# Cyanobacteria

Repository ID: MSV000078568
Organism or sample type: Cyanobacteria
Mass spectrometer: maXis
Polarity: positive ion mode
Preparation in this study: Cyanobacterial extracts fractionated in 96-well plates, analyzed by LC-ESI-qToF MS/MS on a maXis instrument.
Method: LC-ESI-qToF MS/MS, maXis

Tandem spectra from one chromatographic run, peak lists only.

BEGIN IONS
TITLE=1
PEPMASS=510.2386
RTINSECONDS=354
122.051 188
124.948 210
135.054 188
158.971 202
193.012 197
200.107 259
209.913 193
220.093 206
222.074 999
236.085 320
239.192 403
240.999 215
263.161 193
264.127 202
266.162 232
292.903 223
306.273 215
335.121 206
338.916 202
362.934 197
369.171 193
375.206 215
397.915 193
421.247 202
427.198 210
435.854 188
436.893 197
440.925 202
451.361 267
482.856 298
483.919 263
492.278 407
498.299 254
507.362 232
507.803 206
508.248 447
END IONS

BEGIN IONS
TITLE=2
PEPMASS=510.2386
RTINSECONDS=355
90.977 363
141.079 330
163.067 403
186.122 395
190.085 330
208.093 999
209.095 419
210.075 427
219.099 411
221.104 443
222.069 902
223.088 363
223.115 346
231.128 338
236.088 515
236.159 330
237.101 346
238.065 322
260.029 371
266.095 556
280.235 354
295.231 330
297.238 475
314.791 346
316.194 419
321.177 411
327.201 330
349.241 427
431.205 580
451.361 363
467.174 427
474.258 379
492.271 991
493.293 354
507.297 685
508.250 749
END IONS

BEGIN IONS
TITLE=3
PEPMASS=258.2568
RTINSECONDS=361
115.074 109
117.131 134
121.105 97
127.043 134
130.055 129
139.112 88
142.036 90
162.970 99
169.176 116
178.981 97
181.959 92
188.025 109
188.046 118
192.891 83
192.979 122
193.148 99
199.064 122
205.012 86
208.178 92
214.077 86
217.089 99
219.096 97
219.126 97
224.204 120
234.251 95
245.157 157
253.952 83
256.262 382
256.300 999
END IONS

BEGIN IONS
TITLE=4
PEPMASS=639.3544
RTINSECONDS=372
147.122 980
156.074 886
193.051 811
199.103 735
235.126 735
245.122 716
251.096 999
257.133 942
271.148 754
287.152 754
289.206 716
303.143 735
307.158 904
359.217 659
371.955 848
375.040 811
405.196 848
486.338 735
502.269 716
508.272 886
513.254 678
524.929 904
553.301 999
561.056 961
569.097 735
586.552 829
597.120 659
623.100 886
636.167 678
636.450 584
637.410 904
END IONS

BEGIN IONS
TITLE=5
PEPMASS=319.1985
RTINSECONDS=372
102.113 672
119.083 637
151.112 775
177.083 637
221.118 672
223.150 999
240.984 637
257.109 706
261.150 603
275.200 844
275.924 775
317.214 706
END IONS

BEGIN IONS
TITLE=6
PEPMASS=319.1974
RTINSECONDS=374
116.013 577
128.061 521
140.956 605
163.143 492
173.060 732
193.126 549
198.806 549
205.117 619
207.109 591
221.118 549
232.876 549
235.059 689
236.988 605
240.206 760
253.043 647
258.270 999
266.902 563
275.194 619
309.790 549
317.108 563
317.208 872
END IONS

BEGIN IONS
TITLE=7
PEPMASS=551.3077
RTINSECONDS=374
127.034 643
155.066 999
163.090 448
171.065 597
182.091 471
188.071 459
199.098 586
215.085 471
232.145 517
254.923 436
256.024 528
261.144 402
263.125 471
283.030 517
288.936 586
292.924 402
317.168 471
326.895 505
327.241 620
331.180 597
337.350 505
365.996 758
398.991 551
415.151 517
415.256 482
419.174 517
446.705 540
448.191 413
457.733 540
465.245 574
485.991 517
511.984 505
512.300 471
549.278 402
END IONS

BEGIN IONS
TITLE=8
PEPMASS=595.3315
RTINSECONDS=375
132.089 729
156.074 714
163.113 793
168.938 793
169.078 745
170.096 936
221.119 888
226.959 745
232.142 698
251.197 888
265.156 777
280.238 777
301.147 745
301.925 650
311.031 761
319.185 619
331.169 634
333.171 666
337.123 682
337.229 761
341.210 619
375.189 682
393.287 745
404.196 650
420.177 714
428.878 619
455.942 745
457.073 619
526.303 682
529.155 904
542.041 650
555.184 619
566.850 666
575.410 714
591.435 682
593.357 999
END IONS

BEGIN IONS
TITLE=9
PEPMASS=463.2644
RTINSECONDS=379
141.145 505
142.064 560
155.069 406
199.140 417
200.098 516
227.100 417
229.072 384
242.983 560
246.964 406
259.179 692
260.896 670
278.100 549
289.880 439
301.175 384
307.019 494
319.152 439
338.931 549
365.060 428
377.177 571
381.868 560
383.188 384
407.057 527
419.184 999
423.156 406
424.172 450
445.130 384
459.843 417
END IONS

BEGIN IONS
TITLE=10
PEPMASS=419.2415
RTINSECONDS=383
135.120 219
140.918 219
149.028 247
206.084 238
207.097 323
211.065 219
221.930 214
237.125 252
251.150 214
270.064 214
276.181 224
279.052 228
280.057 252
281.258 224
288.976 214
306.036 214
307.227 466
308.250 376
309.079 233
319.224 523
335.193 214
336.194 323
337.239 999
338.235 561
340.320 224
341.204 280
353.205 238
359.183 219
389.178 238
389.889 228
399.205 238
399.306 209
400.174 262
406.683 224
415.263 214
416.371 214
END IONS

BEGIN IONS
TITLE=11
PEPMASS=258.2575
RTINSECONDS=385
95.086 602
110.104 602
117.072 692
119.083 647
121.100 545
139.112 465
163.160 715
169.157 579
173.154 454
177.170 500
178.985 500
189.165 738
193.095 443
194.880 397
202.019 500
208.120 590
210.008 420
212.113 658
219.100 999
223.108 511
223.138 454
224.012 443
227.091 647
232.854 431
233.152 443
239.094 465
239.149 431
240.267 568
243.209 431
247.129 624
248.134 488
248.159 590
251.948 556
256.151 727
256.260 942
256.300 897
END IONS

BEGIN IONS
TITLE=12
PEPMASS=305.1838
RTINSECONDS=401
135.081 685
183.120 777
199.027 833
208.138 999
209.057 944
216.148 722
216.834 759
221.115 796
225.107 777
226.006 740
243.101 648
265.149 870
271.017 814
271.135 962
285.156 759
303.188 722
303.240 666
END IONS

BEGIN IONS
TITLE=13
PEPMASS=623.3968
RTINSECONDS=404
78.072 49
149.093 83
151.073 48
166.099 45
167.101 40
180.111 40
192.186 46
208.140 42
209.144 49
221.116 125
222.116 97
249.148 92
250.144 40
282.898 57
283.240 44
285.132 51
299.178 45
305.212 57
306.213 47
321.179 78
322.227 56
323.219 999
324.219 110
325.228 94
325.916 46
327.228 86
339.210 42
349.020 40
349.187 40
397.271 58
577.133 45
END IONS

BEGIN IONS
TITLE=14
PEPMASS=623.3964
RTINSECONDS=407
149.108 61
152.077 66
153.955 77
193.112 66
208.138 77
221.115 500
244.991 84
249.148 87
258.305 110
305.209 134
317.997 73
321.187 92
323.174 87
323.219 999
323.267 96
324.222 194
325.274 65
326.916 84
327.234 140
328.227 117
345.205 65
347.234 70
349.162 70
391.214 84
416.814 65
467.134 75
471.859 68
475.150 71
489.876 65
490.784 75
529.342 66
564.222 66
564.813 66
586.392 87
620.412 91
621.426 61
END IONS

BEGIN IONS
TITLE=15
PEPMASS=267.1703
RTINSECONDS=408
110.105 472
121.109 419
123.117 483
124.872 494
125.059 462
125.096 462
133.065 451
133.102 537
135.042 623
135.058 462
137.131 472
139.110 602
149.132 397
151.146 408
155.108 483
156.029 515
156.136 462
160.026 408
169.025 397
169.077 430
177.127 462
177.170 591
183.029 537
184.080 462
185.904 408
191.183 558
197.117 462
217.194 999
221.148 526
229.112 408
231.077 698
235.212 558
242.146 548
249.145 515
249.226 591
265.262 623
END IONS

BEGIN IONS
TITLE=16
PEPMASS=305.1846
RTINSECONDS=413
115.072 736
123.120 578
125.092 754
131.082 631
135.065 859
149.023 754
155.058 999
155.103 631
158.961 736
169.201 912
198.029 649
216.081 649
222.929 859
226.920 701
235.989 613
237.931 806
246.238 841
249.060 824
263.134 912
267.197 631
273.196 754
275.210 613
280.857 912
283.173 754
285.185 631
289.259 859
293.073 929
303.156 806
END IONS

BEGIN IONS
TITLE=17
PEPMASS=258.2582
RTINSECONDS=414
102.109 526
112.966 552
113.093 657
119.018 565
121.107 828
128.949 578
135.114 486
143.085 526
144.149 578
146.069 710
162.970 591
166.171 578
174.058 513
175.975 644
178.989 605
188.158 657
189.164 776
192.940 513
193.942 513
197.013 671
197.975 552
213.077 500
217.121 723
222.992 683
229.038 644
230.066 618
251.099 697
253.118 736
256.227 539
256.265 999
256.311 631
END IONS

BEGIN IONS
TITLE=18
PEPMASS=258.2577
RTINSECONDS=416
97.993 301
106.074 226
109.100 226
119.085 231
121.103 269
123.117 220
126.861 247
138.882 204
151.114 247
152.121 253
163.150 290
178.949 290
186.100 263
189.168 376
197.041 204
197.967 204
203.135 204
204.772 338
213.143 247
214.137 290
216.940 199
223.132 253
232.933 204
243.092 226
252.991 188
256.154 236
256.262 999
256.307 193
END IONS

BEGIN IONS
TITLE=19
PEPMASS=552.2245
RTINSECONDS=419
149.901 676
169.051 896
193.081 587
200.943 808
207.131 734
218.951 661
249.113 705
249.177 999
251.140 617
263.123 925
293.170 969
301.226 646
305.200 602
306.231 646
323.221 558
351.063 602
361.297 558
362.929 676
371.091 544
402.819 587
403.213 558
418.881 969
431.670 646
436.521 690
439.328 617
441.176 617
452.332 705
472.818 646
479.266 544
486.872 544
493.940 573
511.996 646
519.511 676
549.248 690
550.338 720
550.635 573
END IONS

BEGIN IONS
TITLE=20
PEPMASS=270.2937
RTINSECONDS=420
67.054 799
121.026 890
124.994 654
125.134 799
133.104 999
136.972 872
155.088 890
155.105 636
157.078 890
158.923 654
161.133 708
167.024 817
178.167 799
185.084 654
186.961 708
190.122 799
204.926 744
209.186 799
210.189 636
224.910 690
230.999 690
231.844 690
235.204 636
237.133 545
237.155 708
242.924 744
250.141 708
251.174 654
251.203 636
259.114 708
268.167 727
END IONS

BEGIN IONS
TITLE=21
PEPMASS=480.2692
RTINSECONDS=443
133.088 521
176.078 402
192.023 413
211.096 391
214.916 521
217.147 500
222.071 934
232.961 402
239.084 478
256.266 402
293.059 467
330.998 543
340.059 413
371.049 413
373.219 532
383.288 543
397.200 391
410.855 434
411.198 456
415.170 424
419.206 445
420.295 380
423.081 424
425.873 641
429.177 391
438.295 434
441.295 445
446.763 424
452.129 424
456.184 478
459.313 424
477.021 424
477.369 434
478.308 999
END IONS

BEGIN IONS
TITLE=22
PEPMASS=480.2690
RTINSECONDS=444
107.052 225
134.017 255
151.114 195
155.096 205
167.039 195
173.085 220
193.122 215
216.924 215
222.077 385
250.176 240
263.115 225
266.145 190
274.160 215
289.053 200
289.270 250
298.920 210
309.187 260
345.013 230
368.153 225
402.073 300
411.154 295
412.163 225
420.298 190
428.188 200
429.115 240
443.308 260
445.338 240
447.135 999
448.131 280
448.198 200
456.222 220
462.851 210
465.221 205
477.308 325
478.339 205
478.400 270
END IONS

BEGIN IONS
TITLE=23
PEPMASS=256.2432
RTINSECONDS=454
68.958 384
91.058 330
116.105 357
123.121 428
157.069 428
161.133 330
167.914 410
169.056 348
172.917 366
184.982 402
186.928 473
188.021 312
189.162 999
190.169 348
198.017 392
204.174 312
213.950 375
226.958 375
231.053 392
231.901 402
232.038 392
238.930 321
239.034 339
239.157 339
240.263 357
254.128 348
END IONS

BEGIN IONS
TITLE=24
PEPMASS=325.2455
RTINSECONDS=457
139.006 414
164.115 454
183.028 404
185.007 474
186.086 494
188.122 454
195.925 394
196.957 404
199.122 414
200.199 394
201.157 383
213.930 494
219.101 454
226.946 444
247.150 484
258.963 404
261.081 394
265.168 474
271.282 474
277.097 515
279.228 404
280.913 444
285.272 444
285.303 525
286.313 999
303.194 505
303.291 424
305.217 454
323.105 363
323.198 535
323.223 363
323.268 394
END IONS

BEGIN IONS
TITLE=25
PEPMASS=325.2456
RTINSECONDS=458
94.957 464
109.104 474
115.087 485
154.093 444
173.093 363
214.915 404
215.204 515
217.194 404
221.112 464
237.078 444
245.888 394
261.094 404
261.911 434
264.129 363
268.307 394
282.115 464
283.290 353
285.182 424
285.285 454
286.308 999
289.222 485
294.730 696
300.104 394
302.190 353
303.277 384
305.197 414
307.185 384
316.200 535
322.349 454
323.094 293
323.184 414
323.223 373
323.350 384
END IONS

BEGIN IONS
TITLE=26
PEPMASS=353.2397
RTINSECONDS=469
92.130 119
109.101 109
113.132 109
135.048 107
149.094 99
179.104 313
191.771 102
222.117 133
222.159 114
235.132 163
239.205 99
248.926 107
249.146 999
250.149 114
251.156 114
258.901 129
267.159 184
275.191 109
279.236 99
282.923 158
283.335 109
288.926 104
289.179 116
295.278 102
299.159 119
320.191 116
331.218 112
331.303 112
332.212 119
332.299 165
333.276 163
335.226 155
338.338 131
350.755 107
351.186 109
351.250 444
END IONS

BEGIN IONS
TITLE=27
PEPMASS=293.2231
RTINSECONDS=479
134.117 256
135.078 301
136.876 326
142.122 256
149.032 326
158.964 666
160.131 538
161.139 243
177.091 243
188.987 288
190.094 307
207.138 224
226.947 794
227.059 256
240.061 275
247.171 365
247.249 282
254.117 263
266.282 282
273.216 999
291.111 230
291.156 480
291.191 557
291.222 256
END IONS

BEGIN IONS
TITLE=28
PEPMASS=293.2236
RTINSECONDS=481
90.976 223
93.075 242
104.031 229
109.107 305
113.060 350
130.108 331
142.131 229
149.032 356
158.960 426
160.131 999
165.130 305
207.132 223
214.919 255
226.949 407
232.928 280
235.098 350
244.895 305
245.111 172
247.167 273
248.163 229
250.268 318
251.163 369
253.017 299
255.263 267
257.107 299
266.275 248
273.232 553
283.194 286
291.121 235
291.156 712
291.186 191
291.257 280
END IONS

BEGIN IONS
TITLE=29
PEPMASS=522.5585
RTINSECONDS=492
139.146 915
159.004 749
163.118 682
194.936 633
207.046 682
222.082 682
227.962 999
231.058 699
235.142 749
238.068 699
239.094 849
244.939 816
288.926 666
297.142 582
309.206 699
320.862 666
322.374 766
327.205 749
333.193 849
351.113 666
385.107 982
399.365 732
417.208 633
430.907 882
441.329 633
451.863 633
452.303 616
453.337 682
456.324 749
484.167 666
502.839 732
505.314 599
519.240 633
520.279 666
520.590 549
520.842 749
END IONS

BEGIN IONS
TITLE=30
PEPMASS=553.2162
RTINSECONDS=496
118.090 708
129.990 909
159.087 818
166.057 872
186.057 981
226.954 745
264.965 909
273.105 708
279.825 854
288.918 726
291.152 654
296.000 690
303.053 872
309.125 872
334.883 726
346.882 745
349.191 654
368.910 672
372.915 854
374.877 799
382.292 708
397.045 690
409.207 799
465.444 781
475.579 763
490.100 708
505.367 909
507.701 999
509.118 981
518.315 799
533.446 818
537.494 672
550.336 763
551.357 745
551.510 654
551.606 836
END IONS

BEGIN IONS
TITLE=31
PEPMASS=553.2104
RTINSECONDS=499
140.140 635
156.099 513
213.074 635
220.939 783
235.132 621
247.142 635
249.152 621
249.868 675
270.985 473
271.309 580
272.113 553
283.097 580
285.069 540
288.917 445
292.910 567
300.326 553
333.912 702
375.853 635
384.852 513
387.018 540
410.306 540
413.930 567
445.036 621
452.849 486
485.143 486
486.863 553
498.862 473
517.214 526
530.147 567
537.628 675
550.256 473
550.337 580
550.608 418
551.312 824
551.351 999
551.631 675
END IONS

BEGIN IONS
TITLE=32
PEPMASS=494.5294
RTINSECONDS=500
139.108 336
140.152 408
152.975 454
168.065 400
220.943 427
224.091 363
226.956 418
239.198 390
240.135 381
248.028 472
249.145 408
259.131 372
274.194 345
276.860 372
288.919 999
289.934 436
290.917 390
303.053 408
304.253 363
308.226 381
356.898 654
380.248 408
381.284 372
412.999 363
425.216 354
425.902 418
449.838 436
451.317 400
455.336 363
459.261 536
479.235 354
491.228 336
491.453 336
492.168 381
492.393 390
END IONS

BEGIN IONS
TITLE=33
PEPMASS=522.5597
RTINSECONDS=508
128.053 206
156.045 215
194.134 228
204.104 188
205.086 171
213.216 197
219.170 171
221.030 372
222.078 166
223.082 206
264.877 188
268.057 171
271.103 166
272.113 289
305.180 193
306.141 232
306.221 188
314.275 188
325.277 188
350.911 228
383.838 184
389.084 180
447.187 254
451.004 184
456.213 184
478.247 175
485.222 259
485.308 219
489.504 254
496.859 180
498.490 184
505.403 188
519.262 999
519.348 228
520.266 929
520.577 425
END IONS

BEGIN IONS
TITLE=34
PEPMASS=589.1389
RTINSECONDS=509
271.103 69
294.943 41
515.226 66
517.233 44
519.251 55
533.247 65
551.203 62
553.201 91
554.273 41
587.183 999
587.409 61
END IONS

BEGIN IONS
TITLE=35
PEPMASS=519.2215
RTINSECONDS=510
199.115 643
226.954 785
268.305 714
270.308 624
296.305 821
312.926 714
333.196 767
356.191 999
365.159 803
388.170 785
426.847 731
457.770 678
457.855 660
473.910 624
485.350 643
503.347 678
516.410 785
516.513 910
517.364 553
END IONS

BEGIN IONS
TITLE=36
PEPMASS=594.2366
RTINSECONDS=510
201.125 178
233.010 140
283.257 167
284.068 159
288.912 148
308.087 148
311.287 163
316.183 185
362.934 151
380.108 167
429.804 144
447.222 155
448.270 185
450.193 170
454.829 185
461.237 185
461.277 140
477.251 155
478.404 167
480.330 148
492.239 231
499.155 144
505.236 197
507.261 182
515.239 174
519.221 148
526.771 151
533.247 999
534.249 314
535.260 167
560.126 151
563.375 163
591.174 836
591.377 250
591.432 185
592.177 473
END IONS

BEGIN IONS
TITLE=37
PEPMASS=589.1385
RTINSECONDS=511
115.965 62
198.924 68
226.951 96
243.049 67
261.176 69
264.764 76
268.110 62
271.104 129
273.104 68
288.922 111
315.084 71
353.885 65
367.959 65
385.227 71
398.903 69
416.196 65
419.882 67
422.742 73
423.368 64
432.246 65
488.124 72
501.813 82
505.219 78
515.224 107
517.233 84
518.847 98
533.248 97
543.077 64
549.887 64
556.956 72
583.301 65
586.465 78
587.186 999
587.297 68
587.335 65
587.410 212
END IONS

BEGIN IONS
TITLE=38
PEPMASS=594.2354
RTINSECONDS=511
199.061 323
255.063 346
268.289 308
277.142 300
283.113 323
312.855 308
317.132 300
389.842 270
413.351 263
431.208 323
432.194 308
439.170 285
459.224 278
460.222 518
461.222 481
472.421 285
487.256 383
492.250 353
494.555 263
505.215 473
506.216 496
516.133 263
519.239 346
519.276 330
533.257 871
534.258 391
535.102 278
545.370 353
549.267 300
566.283 353
571.224 383
575.269 270
591.174 931
591.377 443
591.876 323
592.180 999
END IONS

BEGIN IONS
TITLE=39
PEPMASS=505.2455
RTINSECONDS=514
144.078 516
162.999 368
166.092 500
174.043 418
209.067 458
226.950 401
232.136 434
251.087 319
251.175 319
266.174 352
288.927 606
298.350 352
328.177 434
406.321 344
416.899 360
420.772 328
427.517 393
437.178 368
437.882 500
438.928 377
439.138 442
442.366 336
445.708 336
452.997 426
463.099 344
465.212 319
469.303 999
470.187 319
502.372 950
502.493 704
503.088 385
503.260 500
END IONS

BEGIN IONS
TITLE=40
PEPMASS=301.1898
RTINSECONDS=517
103.077 111
109.103 111
141.169 140
161.984 133
166.092 113
201.045 98
202.178 103
206.185 96
208.842 89
222.883 101
238.943 123
239.234 268
240.237 278
241.240 86
257.247 411
258.251 999
259.255 192
260.250 111
263.251 116
269.748 89
275.256 103
276.260 158
276.287 96
END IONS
